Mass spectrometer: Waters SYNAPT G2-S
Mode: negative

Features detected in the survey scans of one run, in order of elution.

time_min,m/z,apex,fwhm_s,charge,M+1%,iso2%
6.56,548.225,1.1e3,29,-,-,-
6.56,608.343,9.5e2,36,-,-,-
6.56,555.278,7.5e2,58,-,-,-
6.56,403.232,6.3e2,37,-,-,-
6.56,469.206,5.8e2,24,-,-,-
6.62,475.254,1.0e3,63,-,-,-
6.62,471.257,9.1e2,36,-,-,-
6.62,553.264,7.8e2,49,-,-,-
6.62,525.194,7.4e2,34,-,-,-
6.62,389.217,6.4e2,63,-,-,-
6.71,415.232,1.5e3,42,1,41,-
6.71,281.621,1.3e3,49,-,-,-
6.71,311.186,1.2e3,34,-,-,-
6.71,181.123,1.1e3,25,-,-,-
6.71,315.181,1.1e3,49,-,-,-
6.71,237.112,9.8e2,16,-,-,-
6.71,425.218,9.7e2,54,-,-,-
6.71,297.170,8.5e2,87,-,-,-
6.71,376.179,7.9e2,24,-,-,-
6.71,513.234,7.5e2,29,-,-,-
6.71,479.114,6.2e2,29,-,-,-
6.71,114.028,5.8e2,49,-,-,-
6.71,343.213,5.3e2,73,-,-,-
6.76,467.228,1.2e3,74,-,-,-
6.76,537.268,8.6e2,53,-,-,-
6.76,519.315,7.9e2,51,-,-,-
6.76,584.232,5.2e2,37,-,-,-
6.82,293.138,1.5e3,46,-,-,-
6.82,401.217,1.3e3,37,-,-,-
6.82,499.254,1.1e3,61,-,-,-
6.82,473.274,1.1e3,53,-,-,-
6.82,232.059,9.1e2,29,-,-,-
6.82,474.238,8.3e2,29,-,-,-
6.82,333.155,7.6e2,20,-,-,-
6.82,367.212,7.6e2,66,-,-,-
6.82,327.181,7.5e2,17,-,-,-
6.82,502.269,7.2e2,32,-,-,-
6.82,285.170,6.3e2,32,-,-,-
6.82,351.219,4.4e2,57,-,-,-
6.91,311.168,1.0e3,53,-,-,-
6.91,487.291,1.0e3,32,-,-,-
6.91,369.228,9.2e2,70,-,-,-
6.91,491.284,5.5e2,32,-,-,-
6.91,326.198,5.2e2,22,-,-,-
6.91,338.198,5.0e2,29,-,-,-
6.91,283.191,4.8e2,20,-,-,-
6.97,579.276,1.3e3,32,-,-,-
6.97,501.269,9.2e2,58,-,-,-
6.97,503.285,8.4e2,61,-,-,-
7.05,343.176,1.5e3,25,-,-,-
7.05,516.288,1.4e3,34,-,-,-
7.05,451.232,9.9e2,58,-,-,-
7.05,341.197,9.8e2,63,-,-,-
7.05,133.014,7.7e2,54,-,-,-
7.11,209.118,1.5e3,25,-,-,-
7.11,499.289,1.3e3,66,1,27,-
7.11,433.243,1.1e3,32,-,-,-
7.11,507.183,9.1e2,29,-,-,-
7.11,417.250,7.0e2,53,-,-,-
7.11,543.281,4.8e2,44,-,-,-
7.11,447.222,4.5e2,20,-,-,-
7.11,515.319,4.3e2,32,-,-,-
7.19,353.200,1.5e3,25,-,-,-
7.19,239.165,1.1e3,12,-,-,-
7.19,501.306,8.9e2,49,-,-,-
7.19,267.160,8.3e2,86,-,-,-
7.19,425.182,8.2e2,12,-,-,-
7.19,489.307,7.0e2,32,-,-,-
7.19,513.306,5.4e2,37,-,-,-
7.19,339.218,3.9e2,52,-,-,-
7.25,359.171,1.4e3,15,-,-,-
7.25,623.337,1.3e3,12,-,-,-
7.25,431.265,1.1e3,32,-,-,-
7.25,503.323,9.3e2,29,-,-,-
7.25,347.207,9.0e2,35,-,-,-
7.25,357.192,5.5e2,20,-,-,-
7.25,470.284,5.2e2,45,-,-,-
7.25,307.154,4.9e2,40,-,-,-
7.25,352.213,4.3e2,20,-,-,-
7.25,199.134,2.9e2,28,-,-,-
7.31,457.280,1.4e3,37,1,39,-
7.31,288.618,1.2e3,29,-,-,-
7.31,481.280,1.1e3,49,-,-,-
7.31,479.266,9.5e2,32,-,-,-
7.31,279.160,7.3e2,25,-,-,-
7.31,277.143,5.0e2,20,-,-,-
7.31,507.257,3.3e2,33,-,-,-
7.31,321.133,3.2e2,24,-,-,-
7.39,369.192,1.4e3,24,-,-,-
7.39,635.305,8.3e2,17,-,-,-
7.39,351.164,7.2e2,42,-,-,-
7.39,281.175,6.5e2,29,-,-,-
7.39,610.367,5.7e2,37,-,-,-
7.39,517.339,3.4e2,28,-,-,-
7.44,459.261,1.3e3,25,-,-,-
7.44,383.208,1.3e3,25,-,-,-
7.44,359.208,1.1e3,33,-,-,-
7.44,269.176,8.6e2,25,-,-,-
7.44,225.063,7.7e2,45,-,-,-
7.44,209.155,7.3e2,17,-,-,-
7.44,679.368,7.2e2,25,-,-,-
7.44,349.204,5.1e2,25,-,-,-
7.44,311.223,3.3e2,20,-,-,-
7.52,463.195,1.5e3,17,-,-,-
7.52,483.296,9.3e2,45,-,-,-
7.52,371.208,5.7e2,24,-,-,-
7.52,461.274,5.3e2,28,-,-,-
7.52,377.234,4.3e2,40,-,-,-
7.52,381.192,4.3e2,28,-,-,-
7.52,470.249,3.8e2,40,-,-,-
7.52,283.192,3.5e2,45,-,-,-
7.52,136.892,2.6e2,25,-,-,-
7.58,227.130,1.3e3,17,-,-,-
7.58,361.223,1.3e3,15,1,31,-
7.58,190.928,5.2e2,60,-,-,-
7.58,351.184,3.7e2,25,-,-,-
7.58,242.943,2.3e2,53,-,-,-
7.66,471.296,1.2e3,33,1,39,-
7.66,381.227,1.1e3,20,-,-,-
7.66,459.296,7.9e2,20,-,-,-
7.66,482.285,5.9e2,44,-,-,-
7.66,425.255,5.1e2,17,-,-,-
7.66,397.188,4.8e2,15,-,-,-
7.66,150.916,4.3e2,76,-,-,-
7.66,409.186,3.7e2,23,-,-,-
7.72,299.184,3.9e2,25,-,-,-
7.78,213.150,6.6e2,23,-,-,-
7.78,447.301,5.8e2,33,-,-,-
7.78,177.903,4.0e2,93,-,-,-
7.78,451.198,3.3e2,28,-,-,-
7.86,393.172,1.2e3,35,-,-,-
7.86,279.614,1.0e3,28,2,38,-
7.86,485.311,4.5e2,33,-,-,-
7.86,473.312,3.7e2,35,-,-,-
7.86,238.076,2.7e2,61,-,-,-
7.86,475.291,2.7e2,33,-,-,-
7.86,240.910,2.7e2,48,-,-,-
7.92,295.192,4.4e2,23,-,-,-
7.92,294.831,4.2e2,53,-,-,-
7.92,289.122,2.7e2,25,-,-,-
7.92,409.223,2.2e2,21,-,-,-
8.00,249.152,2.8e2,23,-,-,-
8.00,358.843,2.4e2,56,-,-,-
8.05,441.251,1.0e3,16,-,-,-
8.05,523.290,5.8e2,52,-,-,-
8.05,354.828,2.2e2,28,-,-,-
8.05,436.786,2.1e2,40,-,-,-
8.13,387.239,2.7e2,23,-,-,-
8.13,399.237,2.6e2,23,-,-,-
8.13,335.188,2.4e2,25,-,-,-
8.13,381.234,1.9e2,28,-,-,-
8.25,485.279,7.6e2,15,-,-,-
8.25,423.239,4.3e2,33,-,-,-
8.25,269.131,3.2e2,15,-,-,-
8.25,258.916,2.6e2,61,-,-,-
8.25,158.869,1.5e2,36,-,-,-
8.33,411.237,1.1e3,28,-,-,-
8.33,343.249,1.0e3,20,-,-,-
8.33,311.223,9.6e2,16,1,26,-
8.33,295.137,7.8e2,20,1,19,-
8.33,148.918,2.2e2,56,-,-,-
8.33,281.618,1.9e2,25,-,-,-
8.46,174.864,5.7e2,101,-,-,-
8.46,442.893,1.6e2,40,-,-,-
8.52,573.182,1.1e3,33,-,-,-
8.52,379.215,4.7e2,28,-,-,-
8.52,321.209,4.5e2,73,-,-,-
8.52,187.942,3.2e2,61,-,-,-
8.52,413.255,2.6e2,36,-,-,-
8.52,266.850,2.5e2,23,-,-,-
8.52,176.860,2.2e2,56,-,-,-
8.52,351.220,2.1e2,28,-,-,-
8.52,312.834,1.6e2,25,-,-,-
8.52,218.852,1.2e2,23,-,-,-
8.60,271.228,1.1e3,20,-,-,-
8.60,311.168,1.1e3,98,-,-,-
8.60,269.212,7.1e2,20,-,-,-
8.60,260.916,4.2e2,96,-,-,-
8.60,341.182,3.2e2,25,-,-,-
8.60,437.254,2.7e2,36,-,-,-
8.66,235.102,2.0e2,25,-,-,-
8.72,309.174,7.7e2,48,-,-,-
8.72,473.282,6.2e2,25,-,-,-
8.72,464.879,2.3e2,68,-,-,-
8.72,494.819,2.1e2,40,-,-,-
8.72,480.850,1.9e2,60,-,-,-
8.72,710.734,1.9e2,28,-,-,-
8.80,371.244,9.3e2,13,-,-,-
8.80,146.939,4.6e2,16,-,-,-
8.80,118.933,3.6e2,118,-,-,-
8.80,439.232,3.6e2,16,-,-,-
8.80,194.924,2.2e2,81,-,-,-
8.85,267.145,3.3e2,68,-,-,-
8.85,421.226,1.8e2,25,-,-,-
8.93,305.176,9.4e2,17,-,-,-
8.93,478.293,8.0e2,20,-,-,-
8.93,532.863,1.7e2,36,-,-,-
8.99,192.929,5.5e2,109,-,-,-
8.99,283.138,5.0e2,33,-,-,-
9.07,668.843,2.0e2,43,-,-,-
